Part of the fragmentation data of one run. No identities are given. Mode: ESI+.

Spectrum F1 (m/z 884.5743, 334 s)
```
97.1004 (21)
175.1448 (23)
189.1643 (11)
203.1816 (14)
281.0473 (17)
339.2902 (13)
343.2611 (13)
385.2731 (10)
386.2688 (6)
454.2212 (9)
624.4932 (8)
625.5197 (100)
826.4487 (16)
```

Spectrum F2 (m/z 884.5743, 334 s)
```
105.0682 (9)
203.1812 (12)
241.1917 (11)
265.1189 (12)
339.2853 (19)
399.2060 (11)
556.2902 (8)
623.4977 (13)
625.5217 (100)
641.5887 (7)
826.4282 (10)
826.5382 (9)
827.5558 (9)
840.3188 (11)
```

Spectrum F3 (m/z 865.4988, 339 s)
```
87.0411 (86)
162.9534 (31)
361.3666 (35)
605.5402 (9)
625.0467 (17)
683.4448 (45)
807.4354 (100)
```

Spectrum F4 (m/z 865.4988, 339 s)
```
86.0975 (100)
162.9544 (35)
395.6637 (14)
806.4645 (28)
807.4368 (98)
```

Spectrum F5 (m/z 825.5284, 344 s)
```
86.0958 (43)
184.0720 (28)
337.2742 (17)
439.2214 (35)
478.0387 (27)
640.5323 (31)
642.4594 (14)
643.4669 (49)
667.4708 (16)
742.4552 (41)
767.4582 (100)
791.4569 (20)
807.5646 (13)
825.5264 (21)
```

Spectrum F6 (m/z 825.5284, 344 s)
```
146.9812 (82)
184.0730 (81)
195.0865 (66)
640.5472 (69)
643.4726 (83)
653.5529 (26)
767.4575 (100)
791.4614 (33)
800.5157 (63)
807.5624 (43)
808.1262 (41)
825.5244 (39)
```

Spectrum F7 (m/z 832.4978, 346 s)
```
101.0605 (10)
120.9648 (13)
184.0724 (100)
341.3094 (18)
687.4857 (10)
750.5088 (34)
813.5185 (11)
```

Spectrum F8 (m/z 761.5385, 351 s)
```
86.0941 (8)
159.1159 (3)
184.0747 (100)
267.0001 (8)
323.2364 (5)
337.2729 (22)
355.0630 (4)
492.0458 (5)
621.4865 (73)
744.5540 (4)
```

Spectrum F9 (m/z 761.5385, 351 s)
```
167.0699 (11)
184.0744 (65)
198.1378 (5)
298.0818 (6)
337.2729 (8)
355.0712 (5)
357.0698 (4)
372.1022 (8)
430.0890 (17)
446.1210 (8)
492.0486 (6)
520.1352 (3)
621.4883 (100)
664.5355 (5)
```

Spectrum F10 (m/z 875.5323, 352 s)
```
223.9709 (32)
389.4034 (60)
440.3059 (67)
653.4022 (56)
690.5002 (52)
787.4486 (48)
817.4741 (100)
```

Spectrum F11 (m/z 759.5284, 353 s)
```
185.0769 (17)
223.0632 (90)
266.9983 (12)
281.0483 (29)
297.0826 (16)
341.0177 (48)
355.0696 (100)
371.1006 (89)
400.9865 (11)
415.0352 (13)
429.0852 (16)
475.0045 (9)
577.4501 (8)
619.4680 (6)
```

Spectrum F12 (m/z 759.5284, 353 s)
```
223.0646 (10)
266.9974 (6)
277.1045 (7)
281.0527 (33)
291.2313 (8)
355.0707 (100)
371.0998 (98)
371.1810 (15)
445.1191 (25)
505.0875 (8)
519.0964 (15)
653.0826 (7)
653.1284 (12)
683.1906 (7)
```

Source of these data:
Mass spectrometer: 6560 Q-TOF LC/MS
Study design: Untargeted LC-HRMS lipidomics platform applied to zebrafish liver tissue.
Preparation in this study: Lipid extraction of zebrafish liver; LC-MS/MS on an Agilent 6560 ion mobility Q-TOF, MS2 acquisition of pooled QC samples.
Run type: pooled QC
Project: Lipidomics of zebrafish liver tissues
Tags: lipidomics
